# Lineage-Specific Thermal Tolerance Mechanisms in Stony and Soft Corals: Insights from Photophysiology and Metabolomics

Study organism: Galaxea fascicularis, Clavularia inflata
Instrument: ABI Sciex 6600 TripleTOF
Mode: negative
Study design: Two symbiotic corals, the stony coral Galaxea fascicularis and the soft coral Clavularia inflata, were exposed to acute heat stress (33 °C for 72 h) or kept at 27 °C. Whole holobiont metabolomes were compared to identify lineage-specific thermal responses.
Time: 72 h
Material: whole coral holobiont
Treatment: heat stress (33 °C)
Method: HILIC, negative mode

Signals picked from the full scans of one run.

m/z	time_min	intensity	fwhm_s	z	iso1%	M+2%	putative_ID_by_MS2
246.043	3.15	1.8e5	4	1	12	7	C9H12NO5S-
168.066	3.15	1.2e5	4	1	10	-	C8H10NO3-
202.053	3.15	1.2e5	4	1	10	-
999.527	3.15	7.3e4	6	1	60	21
961.657	3.15	4.8e4	3	1	54	15
706.434	3.15	3.9e4	4	1	36	10
493.092	3.15	3.9e4	3	1	20	-
939.507	3.16	2.6e5	6	1	56	18
727.393	3.16	9.3e4	4	1	34	11
478.291	3.16	8.4e4	5	1	28	-
540.365	3.17	3.8e6	4	1	29	7
1021.715	3.17	1.2e5	3	1	54	20
516.319	3.17	8.1e4	5	1	22	33
543.354	3.17	7.3e4	4	-	-	-
682.374	3.17	5.9e4	5	1	52	25
426.105	3.17	4.9e4	5	1	16	6
698.351	3.17	4.1e4	4	1	28	5
466.328	3.19	1.1e6	5	1	25	4
947.678	3.19	5.5e4	4	1	52	16
667.282	3.19	4.7e4	6	-	-	-
1002.503	3.20	1.1e5	3	1	58	20
452.275	3.20	4.1e4	3	1	25	-	LPE 16:0, C21H44NO7P [M-H]-
464.312	3.21	3.5e5	4	1	27	-
438.297	3.26	7.9e5	4	1	24	4
657.493	3.26	3.6e4	4	1	40	14
155.002	3.40	6.3e4	3	1	5	7	C3H7O5S-
122.025	3.40	4.6e4	3	1	7	-
912.603	3.41	5.8e4	4	1	54	20
733.364	3.43	3.6e5	4	1	44	17
673.343	3.43	3.1e5	4	1	38	12
736.341	3.43	1.4e5	4	1	38	12
709.318	3.43	8.0e4	4	1	35	37
151.026	3.44	1.4e5	6	1	8	1
243.044	3.47	4.2e4	4	1	12	-	C9H11N2O4S-
671.325	3.49	4.2e4	8	1	36	-
731.347	3.50	4.4e4	8	1	38	-
217.003	3.58	1.7e5	56	-	-	-
776.505	3.60	4.2e4	3	1	46	19
261.028	3.62	4.3e4	4	1	8	8	C6H13O9S-
189.040	3.67	6.5e4	3	1	9	1	C7H9O6-
572.295	3.67	5.1e4	5	1	32	-
201.025	3.68	1.9e5	55	-	-	-
647.314	3.70	7.3e4	4	1	34	9
643.286	3.72	9.6e4	4	1	33	13	C31H48O12P-
202.027	3.76	3.8e4	52	-	-	-
524.297	3.81	7.6e4	4	1	27	4
152.039	3.83	2.0e5	5	1	6	6
226.075	3.83	9.7e4	5	1	10	-
647.318	3.83	4.9e4	4	1	30	8
643.287	3.84	1.1e5	3	1	33	13
256.085	3.84	5.8e4	6	1	11	7
182.048	3.84	4.5e4	6	1	8	6	C5H12NO4S-
599.319	3.88	1.0e5	3	1	32	8	C27H52O12P-
248.974	4.08	6.3e5	77	-	-	-
218.103	4.31	8.0e4	6	1	13	2
130.088	4.34	4.3e5	8	1	7	1
176.092	4.36	1.4e5	5	1	9	1
761.485	4.36	6.7e4	4	1	36	-
527.327	4.36	4.7e4	4	1	27	-
293.171	4.36	3.8e4	5	1	16	-
878.564	4.37	8.5e4	4	1	47	30
644.405	4.37	4.1e4	4	1	34	-
995.642	4.37	4.1e4	4	1	48	37
351.176	4.43	5.4e4	4	1	17	3
201.026	4.46	2.4e5	22	1	19	16
217.003	4.47	2.2e5	22	1	9	3
359.013	4.47	4.4e4	15	1	25	20
283.129	4.52	1.6e5	4	1	15	2
154.018	4.68	1.8e5	4	1	5	6	C3H8NO4S-
367.105	4.73	2.0e5	12	1	16	-
366.107	4.73	5.0e4	12	-	-	-
128.035	4.73	3.7e4	3	1	6	-
268.996	4.73	3.5e4	3	1	8	9
289.069	4.85	3.8e4	5	1	12	41
253.093	4.87	1.9e5	5	1	11	2	C9H17O8-
313.113	4.87	5.1e4	5	1	14	3	C11H21O10-
179.056	4.87	4.9e4	13	1	11	-
441.141	4.88	9.9e4	5	1	20	9	C20H25O11-
532.162	4.89	1.2e5	4	1	25	5
469.166	4.89	4.9e4	4	1	22	4
667.136	4.93	7.2e4	4	1	27	10
429.134	4.98	5.1e4	5	1	17	4
675.365	5.05	1.2e5	4	1	35	8
612.369	5.05	6.3e4	4	-	-	-
613.362	5.06	4.8e4	4	1	29	5
468.107	5.14	5.3e4	4	1	16	4
253.092	5.19	4.6e4	6	1	10	2
491.135	5.24	6.4e4	5	1	21	4
244.083	5.30	1.1e6	3	1	11	2	C10H14NO6-
489.171	5.30	1.4e5	3	1	25	-
597.212	5.30	6.2e4	3	1	26	6
150.056	5.30	4.0e4	4	1	8	-
334.837	5.45	4.1e4	8	1	6	-
156.991	5.46	1.6e5	6	1	5	8
294.902	5.46	5.4e4	6	1	7	-
392.878	5.46	4.6e4	6	1	9	-
236.861	5.48	8.8e4	10	1	2	23
647.201	5.53	5.0e4	4	1	28	7
587.181	5.54	2.3e5	4	1	25	7
337.077	5.78	2.0e5	3	1	14	3	C12H17O11-
295.006	5.79	9.4e4	4	1	12	12	C8H11N2O6S2-
243.098	5.79	8.7e4	5	1	14	-
317.055	5.81	1.1e6	3	1	10	7	C9H17O10S-
404.102	5.86	4.5e4	3	1	14	3
341.108	5.87	9.5e4	4	1	14	3
188.939	5.90	4.8e4	4	-	-	-
310.934	5.90	3.5e4	4	-	-	-
204.970	5.91	5.7e4	5	1	3	-
270.941	5.91	5.6e4	4	1	5	-
392.936	5.91	4.1e4	3	1	7	-
286.973	5.92	8.6e4	6	1	5	2
434.946	5.92	7.6e4	5	1	10	-
352.944	5.92	6.5e4	4	1	7	-
540.910	5.92	3.7e4	4	1	12	-
474.938	5.92	3.7e4	4	1	17	-
368.975	5.93	1.2e5	12	-	-	-
622.912	5.93	5.0e4	5	1	12	-
556.941	5.93	4.6e4	5	1	43	-
450.977	5.95	1.5e5	11	1	10	2
704.916	5.95	6.3e4	10	1	16	-
99.006	5.95	4.7e4	13	-	-	-
786.919	5.96	7.8e4	9	1	21	5
638.943	5.96	6.3e4	10	-	-	-
659.950	5.96	3.5e4	9	-	-	-
181.009	5.97	9.3e4	11	1	4	-
733.936	5.97	4.3e4	7	-	-	-
868.921	5.98	9.6e4	8	1	22	-
802.950	5.98	8.5e4	9	-	-	-
639.952	5.98	6.6e4	8	1	12	-
647.969	6.00	5.7e4	7	-	-	-
774.940	6.00	5.6e4	7	1	13	-
606.967	6.01	4.6e4	7	-	-	-
141.017	6.02	2.9e6	8	1	5	1
305.023	6.02	2.1e6	6	1	10	2
387.025	6.02	1.9e6	6	1	11	3
551.030	6.02	1.3e6	5	1	18	4
469.028	6.02	1.3e6	6	1	15	3
633.033	6.02	1.1e6	5	1	20	6
715.036	6.02	7.6e5	4	1	24	7
345.015	6.02	5.9e5	9	1	9	-
821.001	6.02	5.0e5	6	1	23	8
427.017	6.02	3.8e5	8	1	12	-
797.038	6.02	3.6e5	4	1	21	7
903.003	6.02	3.5e5	5	1	25	11
762.958	6.02	2.9e5	7	1	16	6
844.962	6.02	2.7e5	6	1	22	7
696.986	6.02	2.6e5	8	1	31	6
985.005	6.02	2.2e5	5	1	29	9
1008.967	6.02	2.0e5	6	1	24	8
879.041	6.02	2.0e5	4	1	25	9
1090.968	6.02	1.5e5	5	1	28	9
1067.009	6.02	1.4e5	4	1	28	9
860.991	6.02	1.3e5	7	1	53	11
950.925	6.02	1.3e5	7	1	28	-
961.045	6.02	1.2e5	4	1	26	-
1032.929	6.02	1.1e5	6	1	33	-
709.976	6.02	1.1e5	5	1	10	-
884.953	6.02	1.0e5	7	1	86	15
668.974	6.02	1.0e5	6	1	11	-
966.956	6.02	1.0e5	7	1	60	12
750.977	6.02	9.6e4	5	-	-	-
627.972	6.02	9.4e4	6	-	-	-
1172.972	6.02	9.0e4	4	1	24	11
1114.931	6.02	7.9e4	6	1	32	-
791.977	6.02	7.7e4	4	1	14	-
1043.046	6.02	7.6e4	4	1	24	-
1149.009	6.02	7.1e4	4	1	30	9
856.942	6.02	6.5e4	6	1	17	-
815.938	6.02	6.3e4	7	1	15	-
688.969	6.02	5.7e4	6	-	-	-
897.944	6.02	5.5e4	6	1	24	-
1196.931	6.02	4.9e4	5	1	26	-
938.946	6.02	4.7e4	5	1	25	-
873.983	6.02	4.6e4	4	1	13	-
1125.050	6.02	4.6e4	4	1	27	-
782.955	6.02	4.1e4	6	-	-	-
979.942	6.02	4.0e4	4	1	26	-
991.925	6.02	4.0e4	6	1	37	-
909.921	6.02	3.9e4	7	1	22	-
914.980	6.02	3.9e4	2	1	17	-
223.020	6.03	1.0e6	7	1	7	-
574.991	6.03	6.8e5	8	1	17	4
410.986	6.03	6.4e5	9	1	11	-
656.994	6.03	6.2e5	7	1	20	6
738.998	6.03	6.1e5	6	1	22	6
492.988	6.03	4.9e5	9	1	14	4
509.020	6.03	3.2e5	8	1	14	-
263.012	6.03	2.7e5	9	-	-	-
680.955	6.03	2.6e5	8	1	16	-
926.964	6.03	2.6e5	6	1	24	9
778.989	6.03	2.1e5	7	1	38	-
591.021	6.03	1.1e5	7	1	13	-
803.958	6.03	1.0e5	6	1	18	-
721.955	6.03	9.7e4	7	1	18	-
832.980	6.03	5.5e4	4	1	16	-
1048.958	6.03	5.3e4	7	1	79	-
586.971	6.03	5.1e4	7	-	-	-
700.951	6.03	4.3e4	7	-	-	-
729.973	6.03	4.1e4	5	-	-	-
763.459	6.03	3.6e4	6	2	134	-
710.477	6.03	3.5e4	4	-	-	-
614.983	6.04	2.6e5	9	1	20	4
741.952	6.04	4.9e4	7	-	-	-
328.983	6.05	2.9e5	11	-	-	-
532.980	6.05	2.1e5	10	1	13	3
598.951	6.05	1.4e5	10	1	13	-
720.947	6.05	7.0e4	9	-	-	-
227.064	6.05	4.4e4	4	-	-	-
246.981	6.06	2.4e5	13	-	-	-
516.949	6.06	8.0e4	11	1	14	-
434.946	6.07	8.3e4	4	-	-	-
556.941	6.07	4.7e4	3	-	-	-
352.945	6.08	6.8e4	4	-	-	-
204.970	6.08	6.1e4	4	1	3	-
392.936	6.08	4.2e4	3	1	6	-
474.938	6.08	3.8e4	3	1	8	-
270.942	6.09	5.9e4	4	1	5	-
310.934	6.09	4.0e4	4	1	3	-
188.939	6.10	5.3e4	5	-	-	-
294.903	6.10	3.5e4	4	1	3	-
145.062	6.18	7.1e4	15	1	6	-	C5H9N2O3-
487.177	6.23	9.4e4	10	-	-	-
267.072	6.31	7.6e4	3	1	9	2	C9H15O9-
488.165	6.31	6.3e4	4	1	22	7
404.103	6.31	5.2e4	6	1	15	4
146.046	6.32	8.3e4	6	1	7	-
239.077	6.37	9.0e4	4	1	10	2	C8H15O8-
179.056	6.38	1.4e5	5	1	7	2
186.040	6.62	4.8e4	3	1	9	-
226.986	6.78	4.8e4	2	1	7	-	C5H7O8S-
96.961	6.80	6.9e5	4	-	-	-
194.927	6.80	1.3e5	4	-	-	-
79.958	6.80	5.1e4	4	-	-	-
98.956	6.80	4.1e4	3	-	-	-
174.937	6.83	3.9e4	5	-	-	-
238.893	6.86	9.8e5	3	1	0	2
515.161	7.83	6.9e4	6	1	25	5
318.857	7.93	6.9e4	3	-	-	-
248.974	10.26	1.1e6	35	-	-	-
